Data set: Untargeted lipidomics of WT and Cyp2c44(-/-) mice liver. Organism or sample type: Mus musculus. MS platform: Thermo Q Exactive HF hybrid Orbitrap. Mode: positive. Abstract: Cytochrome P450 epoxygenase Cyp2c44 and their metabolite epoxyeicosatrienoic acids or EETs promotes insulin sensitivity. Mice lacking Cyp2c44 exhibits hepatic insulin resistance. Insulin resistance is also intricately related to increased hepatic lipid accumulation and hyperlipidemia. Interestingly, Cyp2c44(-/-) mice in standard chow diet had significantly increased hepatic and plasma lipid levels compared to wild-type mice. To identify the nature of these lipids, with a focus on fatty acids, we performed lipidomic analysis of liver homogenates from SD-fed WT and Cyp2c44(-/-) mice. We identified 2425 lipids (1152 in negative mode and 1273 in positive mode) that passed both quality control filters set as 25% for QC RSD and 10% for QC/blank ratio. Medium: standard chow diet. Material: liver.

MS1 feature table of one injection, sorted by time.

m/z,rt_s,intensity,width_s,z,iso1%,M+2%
285.221,326,4.3e6,7,1,22,-
414.357,326,2.9e6,18,-,-,-
1017.688,326,2.3e6,9,1,61,21
519.390,326,1.9e6,6,-,-,-
644.409,326,1.7e6,4,-,-,-
525.341,326,1.5e6,6,-,-,-
1069.718,326,1.5e6,4,-,-,-
1115.724,326,1.3e6,4,1,67,-
309.279,326,1.2e6,17,-,-,-
321.242,326,1.1e6,10,-,-,-
468.308,326,1.0e6,5,-,-,-
560.311,327,4.2e6,5,1,35,-
452.373,327,2.6e6,5,-,-,-
360.362,327,1.6e6,5,-,-,-
638.404,327,1.4e6,8,1,31,-
1059.662,327,1.2e6,4,-,-,-
676.419,327,1.1e6,11,1,41,-
662.573,327,1.1e6,205,-,-,-
530.323,328,1.6e6,6,-,-,-
924.473,328,1.3e6,18,1,50,-
606.376,329,1.0e7,6,1,32,-
324.290,329,9.8e6,5,1,21,-
626.367,329,4.7e6,6,1,31,-
439.282,329,2.6e6,5,-,-,-
624.387,329,1.4e6,5,-,-,-
422.290,329,1.1e6,4,-,-,-
362.217,330,2.5e6,59,-,-,-
694.430,330,2.2e6,7,1,43,-
323.258,330,1.5e6,5,-,-,-
576.330,330,1.3e6,5,-,-,-
652.419,330,1.2e6,9,-,-,-
470.383,331,3.9e6,11,1,33,-
632.393,331,1.9e6,5,1,40,-
327.290,331,1.1e6,6,-,-,-
440.373,332,3.6e6,5,1,30,-
352.320,332,1.6e6,6,-,-,-
460.289,332,1.4e6,5,-,-,-
548.335,332,1.4e6,4,-,-,-
933.596,333,1.9e6,7,1,49,-
598.386,333,1.8e6,4,-,-,-
409.331,333,1.2e6,8,-,-,-
420.310,334,5.1e6,5,1,26,-
620.393,334,5.1e6,7,1,39,-
506.323,334,2.7e6,5,1,25,-
1438.908,334,2.7e6,4,1,87,-
502.290,334,2.5e6,7,1,27,-
339.289,334,1.9e6,9,1,23,-
552.328,334,1.7e6,9,1,32,-
508.339,334,1.6e6,5,-,-,-
462.297,334,1.2e6,5,-,-,-
1001.657,334,1.0e6,9,1,61,-
540.365,335,9.1e6,5,1,29,-
622.373,336,5.6e6,8,1,36,-
590.382,336,1.8e6,5,1,45,-
259.206,337,1.0e7,6,1,20,-
411.347,337,5.7e6,5,1,24,-
564.330,337,5.3e6,7,1,31,-
608.392,337,5.0e6,4,1,37,-
428.373,337,3.2e6,8,1,29,-
453.394,337,1.5e6,5,-,-,-
306.300,337,1.4e6,25,-,-,-
438.405,337,1.1e6,5,-,-,-
610.373,337,1.1e6,4,-,-,-
436.342,338,2.8e6,4,-,-,-
624.388,338,2.5e6,5,1,32,-
636.425,338,2.1e6,8,1,34,-
376.233,338,1.4e6,60,-,-,-
652.383,338,1.4e6,6,1,32,-
542.441,338,1.2e6,46,1,36,-
292.285,338,1.1e6,4,-,-,-
465.298,338,1.0e6,4,-,-,-
666.399,339,3.0e6,7,1,40,-
323.295,339,1.5e6,8,-,-,-
295.227,339,1.4e6,6,-,-,-
734.462,339,1.2e6,6,1,40,-
638.404,340,1.6e6,5,-,-,-
622.409,341,5.6e6,8,-,-,-
636.389,341,2.2e6,10,1,29,-
1300.038,343,2.1e6,8,-,-,-
659.288,343,1.4e6,4,-,-,-
544.337,343,6.6e6,5,1,28,-
548.311,343,5.3e6,4,-,-,-
644.391,343,4.4e6,4,-,-,-
1559.844,343,2.6e6,7,-,-,-
642.376,343,2.4e6,3,-,-,-
1559.645,343,2.3e6,7,-,-,-
688.382,343,2.2e6,6,-,-,-
1559.446,343,2.2e6,7,1,46,-
1560.043,343,2.1e6,7,-,-,-
1299.705,343,1.9e6,7,2,80,-
203.224,343,1.7e6,10,-,-,-
502.326,343,1.6e6,10,-,-,-
1300.372,343,1.5e6,8,-,-,-
1299.538,343,1.5e6,7,3,137,-
1559.246,343,1.2e6,8,1,125,-
502.290,344,7.3e6,3,1,28,-
660.424,344,7.1e6,3,1,37,-
570.353,344,6.2e6,4,1,34,-
581.361,344,5.6e6,4,-,-,-
688.418,344,3.9e6,3,1,41,-
